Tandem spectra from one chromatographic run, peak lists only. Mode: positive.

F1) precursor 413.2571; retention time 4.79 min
m/z 124.9894, 31 / 125.0962, 47 / 159.1068, 35 / 167.0740, 32 / 173.0612, 37 / 176.0666, 45 / 195.0618, 39 / 219.0996, 34 / 219.1262, 36 / 232.0013, 42 / 233.1485, 52 / 247.2019, 31 / 261.1517, 38 / 263.1366, 41 / 295.2017, 36 / 355.2166, 36 / 357.1697, 43 / 394.1935, 40 / 397.2343, 34 / 399.2475, 33 / 399.3470, 53 / 409.0737, 45 / 409.9839, 38 / 410.2141, 31 / 411.2360, 64 / 411.2905, 39 / 411.3355, 64 / 413.2610, 100

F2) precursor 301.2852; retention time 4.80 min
m/z 93.8587, 25 / 105.0703, 52 / 127.9571, 43 / 137.0598, 50 / 144.1099, 49 / 154.0888, 40 / 161.1316, 49 / 217.1628, 52 / 230.9235, 40 / 233.1881, 50 / 240.2367, 96 / 241.2431, 29 / 247.0892, 58 / 257.2430, 48 / 258.2462, 46 / 260.1590, 56 / 261.0779, 34 / 262.1402, 57 / 263.1658, 40 / 266.2418, 42 / 268.2492, 34 / 274.1089, 41 / 282.2810, 34 / 284.2678, 42 / 285.2580, 40 / 288.1459, 36 / 299.1881, 68 / 301.2886, 100

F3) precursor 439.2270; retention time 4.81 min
m/z 121.0276, 33 / 135.0125, 35 / 141.9085, 36 / 145.1199, 26 / 147.1165, 35 / 177.0901, 30 / 191.2423, 24 / 205.1310, 40 / 288.7104, 35 / 306.3671, 39 / 317.1652, 47 / 325.2079, 38 / 328.6768, 31 / 335.1888, 25 / 345.0137, 43 / 348.2558, 26 / 376.9648, 27 / 377.1156, 34 / 393.1197, 33 / 411.1334, 37 / 415.7303, 25 / 416.7128, 36 / 419.2395, 27 / 421.3430, 36 / 437.2186, 44 / 437.2487, 59 / 437.2910, 26 / 439.2316, 100

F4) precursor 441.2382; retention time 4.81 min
m/z 108.0428, 21 / 152.0526, 22 / 165.0532, 26 / 172.1018, 23 / 199.1411, 26 / 207.0967, 18 / 210.0456, 25 / 217.1364, 21 / 235.1341, 24 / 261.9662, 18 / 275.1213, 26 / 277.1652, 29 / 288.1696, 23 / 299.1472, 20 / 304.9614, 18 / 331.1385, 19 / 349.2110, 19 / 381.0602, 19 / 381.2311, 22 / 397.1638, 17 / 397.9961, 26 / 400.0992, 26 / 407.3208, 22 / 424.2912, 23 / 438.2599, 21 / 438.2653, 19 / 438.2821, 25 / 439.2276, 100

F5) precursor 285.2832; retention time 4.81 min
m/z 102.0889, 27 / 106.0844, 26 / 117.0712, 37 / 121.1196, 23 / 151.0139, 33 / 163.1081, 39 / 167.8003, 11 / 188.1286, 27 / 188.9265, 28 / 191.1680, 31 / 223.1779, 32 / 228.1015, 30 / 240.2303, 100 / 241.2339, 30 / 245.0851, 32 / 248.2451, 39 / 255.9932, 18 / 268.0602, 35 / 268.1970, 29 / 283.1443, 30

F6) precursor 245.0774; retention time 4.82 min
m/z 113.0942, 33 / 167.0330, 34 / 172.8938, 3 / 181.1547, 32 / 207.0653, 10 / 219.0439, 36 / 226.1700, 23 / 227.1137, 31 / 243.2101, 25 / 245.0798, 100

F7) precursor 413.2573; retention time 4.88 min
m/z 129.1439, 29 / 138.9300, 29 / 189.0222, 21 / 203.1121, 27 / 215.0037, 26 / 223.1659, 18 / 227.1196, 28 / 245.1473, 23 / 261.9919, 24 / 269.1756, 21 / 269.2017, 26 / 291.9147, 19 / 295.1710, 19 / 303.0909, 22 / 305.2568, 23 / 309.1601, 19 / 343.6841, 31 / 359.1622, 25 / 361.2737, 23 / 375.2125, 23 / 388.2065, 20 / 393.2340, 18 / 393.2655, 20 / 411.2115, 43 / 411.2696, 100 / 411.3390, 51 / 411.3673, 24 / 413.2559, 40

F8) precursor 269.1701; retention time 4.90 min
m/z 125.1029, 13 / 149.0952, 12 / 161.1240, 27 / 171.0460, 35 / 177.0080, 27 / 205.1252, 27 / 209.0430, 12 / 209.2099, 33 / 212.2346, 27 / 221.0355, 22 / 223.1332, 100 / 224.1302, 19 / 230.0623, 18 / 244.1388, 15 / 246.0706, 32 / 249.1427, 26 / 249.2338, 25 / 255.0833, 11 / 267.1506, 55 / 269.1681, 47

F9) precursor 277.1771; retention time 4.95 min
m/z 146.9717, 27 / 191.1376, 15 / 201.1259, 25 / 206.9964, 14 / 215.0971, 28 / 233.0665, 21 / 257.2492, 12 / 275.0354, 20 / 275.1608, 40 / 275.2038, 27 / 277.1810, 100

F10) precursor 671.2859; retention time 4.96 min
m/z 115.0923, 7 / 151.0774, 6 / 158.0768, 7 / 159.1019, 6 / 171.1345, 8 / 209.1610, 9 / 209.9216, 6 / 219.2058, 7 / 271.1219, 6 / 272.2635, 6 / 283.1544, 8 / 286.1764, 7 / 293.1844, 6 / 300.1876, 12 / 307.1444, 6 / 316.2833, 6 / 438.0561, 7 / 473.0639, 7 / 486.1476, 8 / 486.9553, 7 / 598.9454, 8 / 635.4196, 7 / 637.3123, 6 / 654.1983, 8 / 661.3032, 6 / 669.0177, 8 / 669.3405, 12 / 671.2884, 100

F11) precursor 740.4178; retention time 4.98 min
m/z 171.1397, 34 / 179.1432, 33 / 355.1028, 40 / 367.1112, 40 / 373.1492, 38 / 383.1925, 35 / 394.1976, 36 / 398.0914, 33 / 406.2290, 35 / 419.2721, 31 / 423.2469, 41 / 447.1752, 34 / 495.2821, 33 / 519.2611, 33 / 547.3165, 33 / 596.4300, 37 / 637.9254, 34 / 659.9323, 29 / 661.9943, 31 / 680.8109, 31 / 684.3206, 30 / 695.3549, 47 / 696.6780, 33 / 721.3344, 32 / 725.3487, 31 / 735.2932, 36 / 738.4047, 35 / 740.4073, 100

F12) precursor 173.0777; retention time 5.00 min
m/z 110.9772, 27 / 114.0911, 25 / 129.1146, 40 / 130.0071, 29 / 130.0571, 45 / 141.0871, 46 / 150.0104, 30 / 171.0591, 16 / 171.0981, 41 / 173.0800, 100

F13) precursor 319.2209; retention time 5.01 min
m/z 107.0687, 59 / 124.0524, 9 / 124.9940, 62 / 162.0602, 82 / 185.1164, 78 / 188.1260, 68 / 198.1959, 78 / 199.1469, 68 / 207.0625, 59 / 215.1498, 26 / 231.0719, 51 / 235.0794, 48 / 241.8991, 68 / 253.0565, 78 / 261.0652, 72 / 266.1154, 46 / 281.2590, 35 / 282.1508, 72 / 283.2852, 65 / 284.1367, 78 / 299.2816, 43 / 300.2947, 59 / 303.1986, 87 / 316.0358, 50 / 317.1654, 71 / 317.1973, 79 / 317.3001, 59 / 319.2171, 100

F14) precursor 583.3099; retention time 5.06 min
m/z 123.0415, 22 / 131.0668, 22 / 132.0895, 20 / 135.0427, 23 / 243.0923, 18 / 261.1264, 20 / 265.1035, 20 / 270.0059, 29 / 364.2269, 23 / 373.9188, 19 / 377.2280, 19 / 378.2143, 21 / 380.2490, 21 / 396.2193, 23 / 455.1014, 20 / 460.5178, 32 / 464.2710, 19 / 466.2155, 20 / 531.2572, 21 / 544.2020, 19 / 563.2805, 20 / 569.3427, 23 / 580.2834, 20 / 580.3350, 23 / 581.3106, 60 / 581.3466, 60 / 581.3980, 20 / 583.3183, 100

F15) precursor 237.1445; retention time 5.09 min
m/z 105.0744, 43 / 133.0886, 41 / 160.9928, 41 / 163.0319, 32 / 174.1600, 39 / 175.0937, 39 / 179.1406, 22 / 188.1041, 41 / 193.0078, 24 / 215.7501, 4 / 219.0115, 29 / 221.1964, 28 / 237.1472, 100

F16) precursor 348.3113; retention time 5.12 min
m/z 104.1035, 61 / 117.9623, 100 / 133.1045, 58 / 166.0543, 73 / 167.1023, 47 / 181.1545, 44 / 189.8357, 56 / 195.0007, 55 / 205.1565, 36 / 211.1111, 67 / 221.1163, 82 / 222.1206, 61 / 223.0529, 76 / 223.1035, 68 / 224.9921, 62 / 231.1079, 58 / 231.1321, 67 / 235.1218, 44 / 238.2509, 27 / 241.0360, 67 / 256.7866, 47 / 272.9797, 38 / 287.1635, 89 / 306.1023, 65 / 331.2289, 56 / 332.1677, 55 / 333.2676, 68 / 348.3064, 92

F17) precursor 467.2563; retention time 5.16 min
m/z 126.0374, 33 / 184.1077, 43 / 188.9922, 39 / 226.8738, 29 / 243.0952, 32 / 275.1610, 33 / 275.9374, 36 / 277.0658, 31 / 304.2217, 45 / 311.1756, 30 / 314.6997, 36 / 325.1506, 38 / 339.2052, 34 / 343.6511, 36 / 361.2133, 29 / 363.1943, 33 / 381.2506, 35 / 387.0313, 43 / 404.1860, 36 / 406.1649, 29 / 435.2035, 30 / 450.3246, 35 / 454.1760, 33 / 461.1840, 37 / 465.2344, 30 / 465.2642, 87 / 465.3184, 36 / 467.2497, 100

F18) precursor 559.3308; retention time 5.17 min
m/z 125.0985, 53 / 143.1059, 57 / 155.0935, 69 / 219.2147, 53 / 247.1145, 81 / 250.9082, 53 / 251.0185, 59 / 259.1489, 60 / 276.2681, 63 / 295.1472, 60 / 301.0918, 64 / 306.1652, 56 / 311.0107, 59 / 315.1200, 64 / 351.1998, 61 / 355.2844, 54 / 357.1662, 69 / 359.2492, 56 / 429.2290, 67 / 457.2562, 66 / 463.2678, 56 / 468.2911, 63 / 495.3266, 66 / 497.2774, 57 / 538.3630, 57 / 556.2644, 100 / 556.3207, 76 / 557.3100, 54

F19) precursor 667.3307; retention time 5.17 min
m/z 149.0953, 83 / 152.0698, 60 / 204.0721, 74 / 207.0710, 63 / 225.0908, 63 / 229.1216, 62 / 245.1444, 72 / 287.1638, 86 / 293.1096, 65 / 312.1453, 65 / 343.9204, 68 / 349.2073, 63 / 368.7222, 97 / 407.2325, 69 / 411.2142, 77 / 452.2525, 62 / 488.7533, 69 / 492.2707, 63 / 539.2592, 60 / 566.6861, 77 / 603.3597, 75 / 623.3274, 63 / 635.3044, 72 / 645.7860, 100 / 664.4142, 62 / 665.3501, 85 / 665.3767, 63 / 665.4191, 71

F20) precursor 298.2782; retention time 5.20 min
m/z 123.1186, 23 / 151.0235, 14 / 169.0373, 25 / 178.1536, 15 / 192.7754, 17 / 193.1210, 15 / 207.1653, 20 / 210.7989, 23 / 221.2257, 15 / 231.1351, 19 / 237.1218, 15 / 237.1800, 34 / 238.0359, 18 / 239.0964, 14 / 239.1658, 20 / 245.9269, 22 / 250.2586, 19 / 251.2555, 17 / 257.2511, 22 / 258.2492, 15 / 266.1313, 20 / 272.0532, 16 / 279.1598, 23 / 280.2628, 100 / 281.2674, 39 / 281.3220, 17 / 281.9432, 21 / 293.1740, 17

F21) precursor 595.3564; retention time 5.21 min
m/z 100.0800, 71 / 111.0442, 80 / 155.0388, 62 / 179.1298, 67 / 200.1055, 75 / 243.0764, 69 / 269.1265, 62 / 271.1742, 78 / 291.1398, 62 / 296.1804, 85 / 301.1364, 64 / 305.1732, 69 / 331.0840, 69 / 336.1986, 96 / 350.1783, 60 / 351.1809, 93 / 370.2712, 78 / 377.1772, 100 / 380.1591, 67 / 391.1962, 82 / 409.2266, 73 / 421.3200, 80 / 426.1911, 80 / 477.2482, 67 / 516.7152, 80 / 581.3474, 60 / 593.3257, 64 / 593.3932, 69

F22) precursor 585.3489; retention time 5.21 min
m/z 107.0851, 71 / 171.0745, 65 / 190.1813, 67 / 217.1069, 71 / 224.9980, 100 / 225.1503, 58 / 243.1229, 67 / 247.0642, 58 / 253.1385, 64 / 260.9234, 68 / 263.1882, 65 / 325.1337, 61 / 383.1996, 57 / 397.2537, 64 / 398.2103, 67 / 401.1989, 68 / 401.2263, 77 / 413.2786, 67 / 415.2432, 61 / 513.6616, 57 / 524.9542, 57 / 526.1130, 58 / 561.2127, 70 / 567.3823, 65 / 577.2949, 68 / 582.3718, 58 / 583.3017, 86 / 583.3470, 97

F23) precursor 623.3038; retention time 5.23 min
m/z 122.9751, 19 / 209.0775, 16 / 213.0850, 17 / 223.0946, 21 / 231.1382, 22 / 261.1454, 22 / 283.1309, 17 / 299.1575, 24 / 307.1409, 23 / 323.1516, 17 / 326.2207, 17 / 369.1273, 23 / 371.9699, 17 / 374.9467, 18 / 418.1318, 17 / 421.2426, 17 / 482.2763, 17 / 507.2455, 17 / 522.1312, 19 / 559.2770, 17 / 566.5248, 22 / 608.2646, 22 / 609.4089, 16 / 620.2751, 17 / 621.2815, 16 / 621.3423, 23 / 621.4153, 26 / 623.3074, 100

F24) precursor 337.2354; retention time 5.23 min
m/z 177.0213, 18 / 179.1113, 21 / 183.1179, 9 / 195.1230, 13 / 219.0320, 11 / 227.1316, 16 / 246.1514, 22 / 257.1089, 15 / 259.1937, 16 / 261.1872, 11 / 275.1246, 14 / 278.8010, 20 / 292.1528, 22 / 334.9921, 6 / 335.0758, 10 / 335.2191, 31 / 337.2313, 100

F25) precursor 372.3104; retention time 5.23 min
m/z 107.0913, 37 / 123.9725, 30 / 133.1069, 39 / 143.1011, 51 / 157.1225, 25 / 183.8647, 30 / 190.0963, 37 / 191.1432, 34 / 204.0549, 36 / 211.1257, 43 / 219.1145, 37 / 221.0838, 37 / 225.1862, 36 / 241.1968, 35 / 242.0099, 33 / 244.0673, 33 / 253.2127, 61 / 254.2534, 58 / 297.1815, 39 / 313.2080, 28 / 329.1135, 31 / 330.1686, 34 / 353.6768, 28 / 355.2467, 27 / 357.2489, 33 / 369.8197, 27 / 370.2741, 33 / 372.3083, 100

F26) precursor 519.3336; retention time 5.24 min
m/z 141.0917, 19 / 161.1316, 21 / 235.1250, 20 / 240.2303, 18 / 277.1983, 22 / 277.2215, 35 / 283.1410, 22 / 299.2057, 19 / 315.1976, 23 / 317.2112, 19 / 321.0937, 22 / 331.1131, 21 / 333.2241, 21 / 360.2343, 19 / 370.9381, 23 / 389.2543, 18 / 401.2384, 22 / 441.2651, 20 / 447.1205, 24 / 463.2719, 23 / 463.9746, 21 / 473.0725, 18 / 473.1851, 25 / 474.2940, 23 / 502.3271, 19 / 517.2769, 19 / 517.3166, 100 / 519.3321, 40

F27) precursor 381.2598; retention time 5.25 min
m/z 111.0778, 18 / 169.9910, 13 / 170.1882, 16 / 183.0938, 12 / 187.0111, 16 / 193.1239, 13 / 243.9337, 14 / 248.9481, 13 / 260.0500, 16 / 279.9587, 7 / 283.1176, 12 / 288.7646, 10 / 295.2293, 15 / 308.1987, 17 / 311.1932, 12 / 317.2503, 10 / 320.9797, 13 / 323.2729, 13 / 331.2147, 18 / 334.2714, 7 / 336.1671, 15 / 349.1478, 15 / 351.1402, 8 / 361.2096, 11 / 378.9769, 11 / 379.2083, 26 / 379.3567, 14 / 381.2599, 100

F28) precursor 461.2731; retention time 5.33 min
m/z 119.0913, 42 / 191.1488, 35 / 193.1544, 35 / 199.1328, 32 / 241.1752, 31 / 245.1327, 100 / 271.1679, 31 / 319.3026, 39 / 327.1561, 52 / 333.2097, 33 / 345.3059, 44 / 363.2512, 33 / 385.0957, 41 / 386.2604, 35 / 391.2438, 33 / 393.3013, 33 / 399.1922, 34 / 400.1630, 31 / 401.2705, 33 / 417.2331, 37 / 417.2860, 39 / 430.2315, 30 / 441.3155, 41 / 443.2646, 55 / 444.2972, 35 / 446.3004, 36 / 459.2298, 34 / 459.3012, 38

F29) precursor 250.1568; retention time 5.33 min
m/z 110.9772, 68 / 153.0900, 56 / 167.9808, 100 / 208.1262, 79 / 208.1721, 44 / 209.8755, 52 / 214.1409, 87 / 221.0484, 39 / 226.1101, 46 / 231.1565, 34 / 243.0270, 59

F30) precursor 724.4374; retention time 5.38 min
m/z 150.8917, 11 / 177.8803, 9 / 199.1721, 9 / 208.1492, 11 / 217.0925, 11 / 299.1405, 9 / 335.1781, 9 / 336.2173, 9 / 375.0972, 10 / 408.3258, 8 / 411.2264, 9 / 419.2520, 8 / 437.1923, 100 / 438.1951, 36 / 438.4313, 9 / 439.1984, 10 / 441.4619, 8 / 465.3005, 8 / 477.2505, 9 / 481.1191, 11 / 483.2648, 9 / 535.2968, 14 / 553.1943, 11 / 610.3283, 12 / 618.3292, 10 / 633.2496, 9 / 669.3527, 9 / 707.4356, 12

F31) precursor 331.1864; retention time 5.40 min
m/z 195.1454, 22 / 211.2097, 21 / 217.9819, 18 / 234.1070, 25 / 239.2414, 17 / 243.0953, 24 / 253.1831, 27 / 261.0459, 23 / 268.2643, 33 / 273.0129, 16 / 273.0656, 19 / 276.1326, 21 / 277.2134, 22 / 285.1339, 7 / 290.1563, 21 / 295.2294, 18 / 311.6885, 22 / 313.2407, 20 / 313.2646, 28 / 325.1184, 27 / 329.0777, 18 / 329.1844, 24 / 329.2691, 17 / 329.3135, 100 / 331.1864, 28

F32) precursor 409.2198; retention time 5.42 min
m/z 116.8842, 18 / 125.0363, 19 / 145.0673, 26 / 153.0433, 27 / 173.1321, 19 / 178.0530, 20 / 197.0964, 19 / 201.1629, 29 / 248.0729, 19 / 257.0581, 20 / 259.0178, 18 / 293.2086, 20 / 295.1201, 18 / 315.1873, 22 / 317.2151, 17 / 319.0965, 17 / 320.9265, 19 / 339.2347, 19 / 347.1911, 23 / 357.7045, 24 / 363.1490, 17 / 395.1707, 27 / 399.1527, 21 / 405.3795, 22 / 407.1726, 19 / 407.2044, 19 / 407.2296, 31 / 409.2186, 100

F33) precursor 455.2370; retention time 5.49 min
m/z 127.0763, 18 / 143.0679, 15 / 149.9009, 18 / 172.9437, 15 / 210.1266, 12 / 215.0507, 11 / 267.0969, 15 / 275.9872, 12 / 289.0963, 15 / 295.2193, 12 / 295.3492, 21 / 337.1816, 15 / 338.1360, 15 / 343.1351, 12 / 343.2420, 17 / 349.1147, 13 / 353.1534, 13 / 386.1786, 13 / 391.2087, 14 / 393.2148, 14 / 393.3056, 13 / 413.2592, 18 / 437.2698, 16 / 439.3239, 13 / 452.2571, 14 / 453.2565, 17 / 453.3038, 19 / 455.2411, 100

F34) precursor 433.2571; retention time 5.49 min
m/z 134.1008, 24 / 135.0789, 25 / 135.0874, 38 / 141.8162, 25 / 169.0971, 26 / 195.0705, 21 / 215.1091, 27 / 227.0509, 22 / 237.1478, 100 / 238.1505, 69 / 250.1461, 21 / 259.2101, 22 / 261.1425, 23 / 263.0241, 30 / 272.1489, 36 / 288.1767, 32 / 335.1747, 21 / 345.1805, 35 / 366.3037, 26 / 371.8437, 24 / 375.2169, 19 / 379.1013, 22 / 385.7993, 21 / 395.1589, 23 / 399.2283, 38 / 409.2716, 26 / 415.2602, 28 / 431.2108, 27

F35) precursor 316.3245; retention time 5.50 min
m/z 149.0590, 24 / 172.9777, 28 / 180.1838, 5 / 217.1630, 26 / 221.1521, 29 / 229.1158, 30 / 253.1326, 10 / 257.9843, 38 / 259.1203, 20 / 263.2307, 27 / 270.2677, 29 / 273.0197, 17 / 278.2234, 7 / 278.2514, 22 / 278.2765, 6 / 281.2520, 30 / 282.2563, 28 / 289.1485, 35 / 296.2529, 6 / 297.1373, 25 / 297.2471, 22 / 300.2052, 34 / 301.2233, 29 / 305.1043, 27 / 313.3422, 25 / 314.1671, 21 / 314.3118, 18 / 316.3231, 100

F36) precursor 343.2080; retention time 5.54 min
m/z 95.0949, 55 / 101.8639, 70 / 105.0701, 64 / 110.1110, 62 / 141.8944, 54 / 167.0510, 74 / 209.1180, 55 / 223.1305, 57 / 227.1288, 100 / 229.1066, 61 / 241.2310, 54 / 253.0977, 61 / 253.1610, 62 / 280.2719, 57 / 282.9738, 74 / 285.2784, 53 / 290.2885, 65 / 292.0714, 61 / 325.1984, 88 / 325.2476, 58 / 326.3086, 80 / 327.2390, 91 / 329.1571, 55 / 333.1461, 59 / 333.1772, 80 / 340.6841, 55 / 340.9302, 80 / 341.2574, 53

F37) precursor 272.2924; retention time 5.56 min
m/z 153.1220, 23 / 181.1600, 29 / 183.1396, 34 / 187.1527, 23 / 192.7784, 3 / 205.0598, 41 / 205.7814, 33 / 211.0535, 22 / 211.1634, 30 / 253.1292, 19 / 253.2179, 24 / 270.3067, 16 / 272.2913, 100

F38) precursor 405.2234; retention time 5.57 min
m/z 189.1072, 39 / 191.0663, 53 / 225.1117, 33 / 228.1076, 46 / 250.8073, 67 / 270.8633, 36 / 293.2084, 51 / 299.1439, 62 / 309.2688, 52 / 310.2145, 72 / 311.3161, 72 / 319.0750, 42 / 326.2964, 44 / 335.1853, 46 / 337.1082, 49 / 339.1613, 50 / 340.1626, 60 / 349.1851, 46 / 352.0844, 58 / 365.1388, 46 / 368.3364, 39 / 382.7833, 48 / 391.3541, 56 / 395.1942, 40 / 403.1225, 34 / 403.1824, 43 / 403.2440, 42 / 405.2213, 100

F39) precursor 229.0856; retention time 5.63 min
m/z 92.0571, 4 / 97.0631, 17 / 105.0326, 19 / 106.0395, 14 / 114.9622, 16 / 128.9564, 8 / 145.9290, 13 / 151.0447, 19 / 152.0428, 12 / 153.0408, 10 / 160.0296, 16 / 169.1099, 17 / 174.1391, 13 / 177.1008, 15 / 182.0988, 16 / 185.1163, 17 / 186.0924, 8 / 191.1791, 29 / 195.1120, 19 / 207.9626, 12 / 209.1496, 14 / 209.1907, 13 / 211.1750, 11 / 227.0808, 16 / 227.1555, 15 / 229.0861, 100

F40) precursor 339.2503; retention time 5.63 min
m/z 133.1001, 5 / 197.0069, 5 / 203.8731, 5 / 217.2714, 5 / 263.2402, 4 / 270.3329, 4 / 281.1713, 4 / 303.1536, 5 / 305.1945, 5 / 309.0554, 6 / 337.1053, 100 / 339.2507, 29

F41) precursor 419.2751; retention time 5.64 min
m/z 130.0094, 21 / 149.0249, 18 / 153.0137, 22 / 182.1579, 20 / 213.1477, 33 / 219.1352, 23 / 232.0682, 18 / 232.9695, 25 / 245.0728, 18 / 295.2020, 24 / 305.1776, 16 / 312.1876, 28 / 323.2443, 18 / 324.1502, 18 / 329.1823, 20 / 339.2236, 19 / 357.2190, 16 / 375.2784, 24 / 378.1483, 22 / 382.1684, 17 / 395.2101, 22 / 399.3036, 20 / 408.2373, 26 / 416.1323, 23 / 417.1600, 19 / 417.2210, 17 / 417.3553, 21 / 419.2720, 100

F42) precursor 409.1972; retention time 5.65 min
m/z 109.1004, 16 / 109.1150, 8 / 127.9414, 15 / 138.0237, 15 / 145.0168, 14 / 156.0690, 11 / 159.0793, 12 / 185.1379, 14 / 191.8427, 8 / 192.1461, 12 / 317.1723, 15 / 341.1383, 13 / 347.2724, 12 / 359.4189, 10 / 366.1559, 10 / 367.2409, 13 / 373.2223, 7 / 374.8080, 11 / 389.2072, 15 / 391.2555, 17 / 392.2206, 7 / 392.4255, 10 / 394.3202, 10 / 407.1642, 15 / 407.2124, 8 / 407.2847, 11 / 409.1978, 100

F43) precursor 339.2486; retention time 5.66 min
m/z 93.9436, 10 / 122.9597, 18 / 138.0962, 15 / 169.0995, 15 / 173.1241, 20 / 184.0753, 16 / 203.0640, 21 / 229.1125, 13 / 235.8457, 13 / 258.1567, 17 / 277.2149, 15 / 279.2432, 8 / 280.1485, 9 / 280.7284, 9 / 281.1720, 11 / 293.2118, 15 / 295.2839, 10 / 299.1576, 13 / 319.1922, 17 / 323.2621, 15 / 331.0263, 11 / 337.0058, 13 / 337.1019, 100 / 337.1997, 13 / 337.2381, 14 / 337.3164, 4 / 339.2463, 17

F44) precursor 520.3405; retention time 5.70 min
m/z 104.1138, 23 / 109.1005, 18 / 121.0978, 18 / 184.0732, 100 / 186.0708, 22 / 205.1254, 16 / 244.9046, 20 / 254.1468, 19 / 264.2390, 18 / 267.1065, 20 / 287.1268, 19 / 293.2047, 17 / 311.1302, 17 / 337.2692, 18 / 342.2692, 17 / 345.1730, 18 / 360.9640, 19 / 391.2086, 18 / 405.2833, 17 / 415.2357, 17 / 424.1277, 19 / 460.2104, 23 / 483.3175, 18 / 484.3725, 17 / 502.3320, 20 / 511.7697, 17 / 517.2772, 17 / 520.3340, 83

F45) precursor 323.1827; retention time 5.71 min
m/z 117.0887, 19 / 151.1021, 15 / 191.1024, 23 / 197.9327, 7 / 197.9984, 5 / 217.1219, 21 / 248.0353, 18 / 261.2872, 17 / 281.2690, 29 / 290.0377, 18 / 300.1879, 18 / 303.2264, 5 / 321.2386, 17 / 321.2831, 4 / 323.1823, 100

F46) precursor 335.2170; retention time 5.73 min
m/z 149.0953, 57 / 151.0726, 54 / 184.9539, 25 / 190.1019, 44 / 225.9186, 56 / 255.1375, 69 / 276.0201, 62 / 281.2355, 49 / 290.2104, 18 / 291.1300, 59 / 305.1353, 82 / 311.1686, 92 / 315.2861, 61 / 317.0555, 75 / 318.9364, 8 / 333.1909, 100 / 333.2279, 11 / 333.3096, 80

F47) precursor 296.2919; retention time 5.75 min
m/z 82.0672, 3 / 118.9913, 20 / 143.0725, 17 / 149.1317, 20 / 153.1367, 28 / 161.1367, 20 / 169.0607, 38 / 191.1047, 18 / 207.1798, 23 / 207.2142, 12 / 208.9193, 7 / 223.2017, 21 / 228.0925, 29 / 239.2289, 23 / 250.2623, 22 / 277.1742, 28 / 282.2829, 33 / 294.2418, 27 / 296.2923, 100

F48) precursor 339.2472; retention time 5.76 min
m/z 125.0251, 13 / 125.1007, 13 / 147.1117, 14 / 151.1313, 16 / 164.0652, 15 / 191.0304, 10 / 191.0992, 11 / 193.1266, 13 / 210.9320, 10 / 220.0316, 13 / 238.2173, 19 / 244.1824, 12 / 279.0836, 11 / 279.1951, 8 / 285.1572, 17 / 299.1576, 14 / 301.1505, 15 / 313.2468, 9 / 319.2527, 13 / 320.1636, 11 / 325.3982, 6 / 326.3358, 10 / 331.1566, 16 / 333.2896, 13 / 337.1021, 57 / 337.2344, 13 / 337.3603, 8 / 339.2498, 100

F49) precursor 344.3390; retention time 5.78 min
m/z 84.0952, 39 / 131.0986, 38 / 163.0750, 31 / 167.1384, 43 / 172.8937, 24 / 178.9355, 34 / 185.1487, 39 / 207.0852, 41 / 232.2924, 20 / 239.8172, 25 / 243.1013, 20 / 252.2433, 27 / 255.2355, 49 / 259.1681, 28 / 281.0986, 36 / 282.2780, 100 / 283.1711, 45 / 283.2851, 35 / 291.2724, 26 / 300.2910, 27 / 309.2932, 37 / 325.2366, 28 / 326.3084, 52 / 328.2892, 30 / 328.3305, 27 / 336.8340, 23 / 336.8998, 25 / 337.7003, 45

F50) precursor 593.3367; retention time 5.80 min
m/z 127.1144, 34 / 134.1629, 26 / 163.1209, 26 / 207.2544, 23 / 209.1237, 26 / 211.0044, 24 / 275.1281, 25 / 285.1708, 24 / 293.1438, 24 / 303.8817, 26 / 328.3380, 23 / 353.1982, 30 / 376.1734, 23 / 441.1944, 26 / 443.1445, 32 / 462.1994, 27 / 482.1018, 26 / 534.6293, 25 / 546.2326, 28 / 561.3036, 25 / 565.8197, 35 / 575.2747, 45 / 586.6770, 24 / 590.4127, 25 / 590.4768, 26 / 591.3067, 48 / 591.3708, 84 / 593.3362, 100

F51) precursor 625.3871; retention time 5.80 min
m/z 117.0887, 63 / 131.0873, 49 / 146.8633, 54 / 155.0861, 65 / 181.0985, 51 / 181.1226, 62 / 193.1544, 46 / 265.1617, 54 / 274.1552, 48 / 295.1508, 48 / 300.0775, 59 / 303.1917, 51 / 331.1492, 56 / 339.2236, 46 / 344.1273, 61 / 360.9223, 59 / 366.2350, 60 / 369.2652, 51 / 436.1342, 46 / 522.1634, 55 / 555.7203, 48 / 581.2953, 54 / 621.8429, 51 / 622.3389, 56 / 622.3810, 50 / 623.0345, 55 / 623.3729, 80 / 625.3883, 100

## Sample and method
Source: Homo sapiens
Mass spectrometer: maXis
Method: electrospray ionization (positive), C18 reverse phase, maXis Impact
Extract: ethanol-water (1:1)
Material: skin swab
Clinical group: healthy
Data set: 3D molecular analysis of skin surface -man -Woman. MS/MS Data
